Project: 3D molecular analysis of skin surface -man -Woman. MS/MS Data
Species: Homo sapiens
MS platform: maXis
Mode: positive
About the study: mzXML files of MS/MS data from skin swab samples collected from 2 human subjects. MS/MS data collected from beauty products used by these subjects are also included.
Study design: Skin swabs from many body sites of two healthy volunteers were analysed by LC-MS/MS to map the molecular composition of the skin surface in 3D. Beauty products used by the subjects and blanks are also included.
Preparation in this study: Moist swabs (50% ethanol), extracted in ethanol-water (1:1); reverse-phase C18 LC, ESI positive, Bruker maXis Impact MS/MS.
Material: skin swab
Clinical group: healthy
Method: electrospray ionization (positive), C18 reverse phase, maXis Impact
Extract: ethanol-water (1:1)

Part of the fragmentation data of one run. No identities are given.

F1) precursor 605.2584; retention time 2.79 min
- dominant: 129.0865	188.0753	249.1115	295.0958	396.1197	599.0474	603.1947
- intermediate: 109.0256	129.0684	145.0174	159.0893	204.8182	218.1053	246.9850	251.1080	267.1204	297.0305	324.1344	329.2131	340.9390	347.1921	362.0504	364.1399	369.9580	391.1645	423.1915	438.9080	442.1199	463.9025	473.1248	573.6676	583.0960	589.1522	593.1924	602.7261	603.1019

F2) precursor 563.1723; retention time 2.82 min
- dominant: 112.0488	129.1022	140.0755	144.9071	162.9757	181.0785	249.1130	255.0213	257.0433	259.0477	260.0801	267.1301	273.0299	353.1017	365.0800	403.9567	410.0471	412.0685	426.1523	446.5369	453.1213	458.1082	476.1161	514.2062	536.7498	543.3158	560.1114
- intermediate: 170.9933	187.0723	195.1185	313.8977	445.0327	470.4835	485.9848

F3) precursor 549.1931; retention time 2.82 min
- dominant: 211.0826	227.9117	263.0120	311.1185	339.0637	362.1979	384.1741	416.9874	422.9702	433.1482	439.0370	453.9520	455.4627	466.0908	486.7045	487.3018	526.4946	526.9833	527.0199
- intermediate: 145.0413	266.1389	484.1308	547.2109

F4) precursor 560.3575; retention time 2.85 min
- dominant: 102.0691	155.0688	179.0730	197.0888	203.0731	221.0718	235.0296	255.0817	301.1569	313.0979	325.0952	333.0661	343.1006	372.9956	373.1148	417.0931	424.4327	434.1055	445.1503	502.6025	503.2846	510.0000	525.9605	545.9362	546.4990	552.7461	557.2327	558.1633
- intermediate: 256.0711	363.3692	394.0705	437.8994	485.1648	539.0160	545.0949	545.3551

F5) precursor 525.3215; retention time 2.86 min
- dominant: 181.0476	199.0492	201.0985	204.1181	219.1010	259.1213	286.1833	295.1196	313.0802	374.2072	433.0198	522.3383	523.1027	523.2894
- intermediate: 102.9738	125.0598	181.0945	182.0438	185.0824	220.0994	263.1379	267.1491	281.0923	295.1537	298.1632	339.1150	361.0853	371.0916	386.1894	392.0582	424.6581	432.9908	474.5584	499.1641	522.1519	522.2701

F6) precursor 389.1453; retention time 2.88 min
- dominant: 98.9726	114.1014	149.0154	160.0520	162.0623	167.0311	217.0894	218.0405	253.0768	261.0373	266.1876	277.1060	283.0810	285.0465	296.0707	297.0371	303.0489	303.0835	315.1152	316.1016	352.1001	371.2373
- intermediate: 143.1207	197.0859	207.7621	209.1585	244.9872	272.1657	300.1078	309.1068	309.1733	313.9964	321.1280	343.0586	353.0081	386.1776

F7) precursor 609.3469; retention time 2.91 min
- dominant: 114.0567	136.0792	138.0221	199.0239	219.0937	234.0695	238.0596	288.1223	291.0681	301.1844	305.0302	323.2247	324.1413	347.0806	355.0300	445.9902	476.0291	478.0415	479.5308	480.0626	480.6601	524.9795	607.2462
- intermediate: 181.0409	212.1623	237.0045	292.1357	321.1458	357.2307	381.0482	395.1614	418.9605	433.2392	439.7418	444.0674	607.1793

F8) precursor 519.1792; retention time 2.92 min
- dominant: 173.0945	178.9158	208.9973	234.0390	265.1334	272.0705	311.1570	314.0069	327.1039	336.9707	429.0327	430.4766	432.1877	433.2640	462.3688	498.5061	516.2613	517.1660
- intermediate: 141.0002	430.2372	440.1049	505.4841
- minor: 178.0358

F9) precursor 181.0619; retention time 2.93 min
- dominant: 141.9592
- intermediate: 97.9704	100.9883	108.0221	123.0097	125.9627	137.0303	137.1095	140.9624	145.9245	147.0686	153.0538	162.0496	163.9704
- minor: 173.2254

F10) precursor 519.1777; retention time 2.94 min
- dominant: 142.0418	235.9517	237.1117	270.0914	270.9096	272.9278	291.0074	299.0399	305.0579	325.1201	343.1653	343.7776	429.1315	440.1132	448.1024	489.5930	498.4704	517.1340
- intermediate: 151.0556	357.8666	380.9510	399.0596	430.1710	497.0896	516.3607	517.0799	517.2202

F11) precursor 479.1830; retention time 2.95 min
- dominant: 181.0508
- intermediate: 138.0361	157.0625	191.0699	199.0590	207.0054	231.0619	249.0720	283.0742	297.1674	322.9921	441.1743	441.9897	477.1227
- minor: 107.0460	151.0360	207.0627	209.0404	210.9003	221.0332	238.7386	241.0745	245.0775	266.1096	271.0778	297.1429	299.1329	315.1575	324.1519	342.2443	343.0985	396.2341	431.0093	462.1291	475.1089	476.4068

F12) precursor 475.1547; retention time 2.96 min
- dominant: 124.9885	145.0507	147.1144	181.0515	194.8376	225.0544	278.0342	279.1370	301.1601	339.1733	342.2148	349.0816	357.0952	374.1530	383.0746	405.0930	415.2739	428.1384	429.2138	441.0320	473.2030
- intermediate: 132.0378	278.2466	325.9997	362.9517	454.1678

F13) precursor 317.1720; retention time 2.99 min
- dominant: 96.0700	97.9418	112.9964	152.9299	181.0514	192.9836	195.0765	198.1123	213.0994	232.1307	250.0306	259.1049	263.1536	277.0063	278.0207	284.0482	285.0595	296.0874	303.2979	315.0971	315.2264
- intermediate: 118.9472	124.0735	160.9922	199.0714	225.0004	225.0691	259.0633	271.1027	273.1183	275.9970	281.1753	297.0847	297.1430	299.3116

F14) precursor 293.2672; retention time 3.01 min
- dominant: 160.1327	291.1205
- intermediate: 95.9257	102.0910	143.0895	145.1081	149.0662	151.0358	161.1336	181.0487	186.0580	187.9115	237.0807	250.1501	251.1268	253.0922	262.0893	271.0895	273.2159	291.1632	291.1870
- minor: 125.9804	281.2253	285.2812

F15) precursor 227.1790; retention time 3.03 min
- dominant: 111.0796	123.1641	127.1115	128.1180	131.0106	150.1372	151.1166	160.0669	196.1257	209.1495
- intermediate: 109.1022	120.9589	125.0997	138.1038	141.9587	149.1321	152.9594	169.0055	169.1245	173.1283	177.1206	179.0540	182.7826	186.9618	191.1495	207.0023	207.0567	209.0862	210.1580	217.0979	225.1079
- minor: 130.0512	215.8067

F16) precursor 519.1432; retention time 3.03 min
- dominant: 122.0447	137.0278	149.0613	175.0424	177.0624	178.0621	197.0772	251.0007	252.2382	259.9416	277.1023	281.0585	298.1215	320.0550	320.1262	347.1468	362.1253	365.1040	368.9129	432.1498	433.4747	440.2338	443.0861	517.1543
- intermediate: 242.8733	304.1476	482.1702	502.1110	516.2040
- minor: 169.8512

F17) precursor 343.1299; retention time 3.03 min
- dominant: 137.0595	181.0494
- intermediate: 97.9378	109.0669	122.0447	131.0516	133.0755	137.0208	138.0617	145.0650	155.0631	157.0673	162.0697	163.0709	182.0515	189.0970	194.9958	203.1096	206.1214	207.1340	231.0193	247.1283	249.0058	253.0511	257.8283	263.9936	267.1556	295.1276	300.9940	312.0629	325.0842	327.0854	327.1449	341.2035
- minor: 311.0898	325.1986

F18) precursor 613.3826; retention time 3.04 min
- dominant: 137.0627	148.0475	249.1220	250.0998	303.0068	366.1621	401.9625	406.1187	417.1004	459.1473	515.6594	535.0673	592.1349
- intermediate: 135.0040	185.0929	189.0970	218.1107	248.0646	250.8179	266.0995	276.0498	376.8792	417.1492	453.0019	488.5934	493.0861	503.1416	509.1589	513.1318	552.0715	566.1552	571.0810	579.1369	580.1574	599.6258	599.8110

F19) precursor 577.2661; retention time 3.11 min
- dominant: 123.8364	197.0828	231.0677	235.0475	249.1032	269.1239	317.0749	323.9868	341.1330	356.1703	372.2266	385.0086	391.1282	399.1427	401.1769	413.2442	461.5598	515.1669	543.5153	545.1125	553.1756	557.1519	563.1854	575.2308
- intermediate: 105.0356	237.0594	245.8972	293.1668	298.1765	352.8842	393.1854	426.1351	463.9143	481.0784	569.4794

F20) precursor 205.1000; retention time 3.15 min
- dominant: 103.0625	115.0512	124.0135	128.0594	129.0341	130.0420	145.9291	157.9864	163.0490	173.0666	190.0599	203.0793
- intermediate: 114.1437	133.0204	145.0625	147.8392	163.1049	174.0590	175.0371	203.0301
- minor: 135.0016	175.0687

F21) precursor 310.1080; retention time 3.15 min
- dominant: 110.9789	130.9536	131.0038	141.0685	151.0725	165.0575	165.1317	170.0756	194.0742	201.0049	207.1053	211.1284	213.1109	221.1069	234.0873	235.0779	239.0889	245.0833	249.1093	258.0711	274.0563	287.1160	291.1023	291.2039	293.1565	294.1284	306.9408	308.1554	308.2112
- intermediate: 219.0874	252.1243	263.1180

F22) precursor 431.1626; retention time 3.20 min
- dominant: 209.0516	225.0152	225.0361	227.0527	233.0836	240.1640	245.0584	259.1752	261.0399	298.2175	299.1255	300.1486	303.2873	321.0417	324.1478	327.0421	357.2112	413.1226	429.1266
- intermediate: 137.0999	226.0193	236.9765	267.1164	323.0995	335.1642	373.1562	393.2562	395.2516	412.2373	414.2114

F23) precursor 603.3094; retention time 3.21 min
- dominant: 153.0504	167.0709	207.0647	209.0456	227.0557	237.0133	256.9470	323.1239	359.9886	393.1062	397.1292	414.0535	414.2722	415.1575	421.1295	436.7539	453.1118	469.1452	481.5366	504.1015	515.1350	519.0403	541.1329	594.2430	601.1987
- intermediate: 141.0708	295.0676	377.4123	384.7390	413.1105	413.2763	416.1822	423.1780	507.6869	513.1225	577.1651

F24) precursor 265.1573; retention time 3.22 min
- dominant: 149.1196	152.9397	205.0892
- intermediate: 102.0468	107.0994	127.0526	128.0605	138.1272	140.9669	164.0645	173.0581	174.1011	185.1985	187.0801	190.0656	209.1168	210.1205	217.0949	225.1288	228.0224	245.1177	249.1125	259.7234	262.1054	263.1373
- minor: 235.1024

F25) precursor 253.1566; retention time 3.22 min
- dominant: 123.0868	151.0750	165.0243	168.1425	177.0067	189.1216	195.0931	206.0842	208.1176	219.0993	223.0702	251.1304	251.1647
- intermediate: 181.0487

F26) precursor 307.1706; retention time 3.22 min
- dominant: 109.1022	137.0045	172.9398	182.9494	213.9572	245.0647	263.1697	275.1644	305.1361	305.1973
- intermediate: 123.8917	134.9970	151.0089	165.1266	247.1658	249.1063	267.0938	279.9951

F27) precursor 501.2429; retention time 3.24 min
- dominant: 137.0767	139.0643	162.1431	189.0259	194.9680	223.0673	239.1444	250.1344	268.7779	271.0880	327.1790	337.0470	360.0417	412.0880	423.1332	431.0873	461.3503	497.0003	498.1634	498.7054	499.2472	499.2593
- intermediate: 100.8942	139.0385	230.0976	260.1566	289.0786	327.1107	378.8327	418.1904	436.1970	439.1280	440.1419	441.3012	482.1746	499.1686

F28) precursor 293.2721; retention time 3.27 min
- dominant: 160.1336
- intermediate: 88.0655	107.0871	110.9768	142.1247	144.9907	159.8001	161.1337	167.0810	168.9951	181.0755	205.0514	228.0886	233.1688	243.0998	245.0393	249.1377	271.0601	273.2145	274.2244	278.9971	291.1056
- minor: 163.1101	184.1358	217.0627	263.1052

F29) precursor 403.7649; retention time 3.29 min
- dominant: 169.0650	237.0901	373.1143	395.1057	395.2237
- intermediate: 145.1801	147.1264	167.0708	183.1407	238.0103	245.0680	253.1114	258.9705	264.0843	268.0999	271.2666	299.1189	301.1047	308.0997	315.1290	329.0970	357.1176	372.2383	373.2219	381.1255	383.2216	385.2236	391.4551	395.9526	396.2339	402.1463
- minor: 349.2339	365.1501	401.1173

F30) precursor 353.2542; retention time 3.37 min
- dominant: 237.0533	292.0503	335.2402	351.1409	351.1751	351.2711
- intermediate: 121.0399	160.1298	168.9951	218.1754	237.1176	241.9469	247.8171	294.2480	300.0523	321.1596	335.1827	335.2290	350.1567	351.2076	351.2316	351.2972	351.3867
- minor: 221.0833

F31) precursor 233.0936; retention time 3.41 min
- dominant: 118.0417	150.1031	188.0259	211.8956	216.0817	216.1519	231.0864
- intermediate: 212.0057	231.1132

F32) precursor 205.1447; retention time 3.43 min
- dominant: 178.1221
- intermediate: 100.0564	121.9876	131.9737	142.0156	144.0076	145.1034	149.0978	151.1191	167.0270	167.0553	176.0867	176.8824	179.0674	180.9470	187.7776	203.1040
- minor: 148.9909

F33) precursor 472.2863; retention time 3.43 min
- dominant: 127.1581	267.0972	313.0939	356.1892	372.7337	400.2449	414.0052	432.1707	438.9863	439.2407	454.1082	457.2561	461.2607	469.1413	469.2640	470.1548	470.2769	470.7332
- intermediate: 298.1044	411.1542	416.1582	423.0433	441.1070	452.2357	455.0841	469.3956	469.7811	470.4051

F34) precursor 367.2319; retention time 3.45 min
- dominant: 251.1228	309.1611
- intermediate: 132.0513	149.0977	166.0382	167.1040	195.0902	202.1294	209.1206	213.0121	215.0005	230.9859	232.8284	234.0903	275.0619	277.1054	283.0871	285.1097	289.0785	298.1282	305.1686	307.0627	309.0292	319.1511	324.2517	324.9545	327.0637	337.1345	341.1512	347.1873	349.1555	349.2261	350.1974	365.1522	365.1829	365.2231

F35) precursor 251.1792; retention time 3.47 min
- dominant: 191.1033	211.1746	231.1371	232.1366	235.0809	249.1492
- intermediate: 90.9953	125.0907	125.1263	132.0056	134.0529	167.1066	181.8662	189.0969	207.9510	209.1033	213.0208	213.1283	229.0723	230.9919	232.9621	249.1093
- minor: 109.9686

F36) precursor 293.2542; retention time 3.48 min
- dominant: 160.1337
- intermediate: 117.0707	142.1199	179.0645	211.1371	224.0699	273.2299	291.1360	291.1903	291.2208
- minor: 122.9212	184.0331	250.2823	274.2111

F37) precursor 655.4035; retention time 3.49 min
- dominant: 171.8788	181.0486	187.0909	190.9624	205.0458	235.0870	235.9177	262.1278	277.9409	294.8933	303.1487	311.0897	323.0989	351.2074	394.3461	415.1597	425.2151	436.0638	477.2360	515.0853	548.5326	577.7868	627.5096	639.2191	644.3572	644.8566	645.3722	652.3431	652.6525	652.8813	653.2208	653.3746	653.8753
- intermediate: 204.9885	305.1652	369.0580

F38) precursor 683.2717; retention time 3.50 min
- dominant: 188.0449	208.0343	229.0844	249.1471	251.1300	253.8589	261.1043	286.0784	290.1488	297.1189	303.1038	338.1512	339.1217	351.1143	378.1473	382.0816	383.1560	407.1339	427.1379	429.1474	445.1914	455.1009	457.1452	472.0681	526.1649	564.1302	620.1783	621.0657	626.1796	653.3646	665.9946	673.3900	679.2849	681.2521	681.3029	681.7144

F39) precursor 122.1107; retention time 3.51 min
- dominant: 79.9050	102.0368	107.0664
- intermediate: 110.9726

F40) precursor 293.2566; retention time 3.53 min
- dominant: 140.1057	160.1292
- intermediate: 129.0883	142.1208	160.1330	161.1335	171.9257	172.0458	211.0734	229.0301	233.1200	248.2023	250.9469	252.9686	267.1391	273.1279	273.1884	273.2200	274.1781	274.2110	275.1939	276.9663	279.1830	291.1519	291.2242
- minor: 143.1228	276.1224
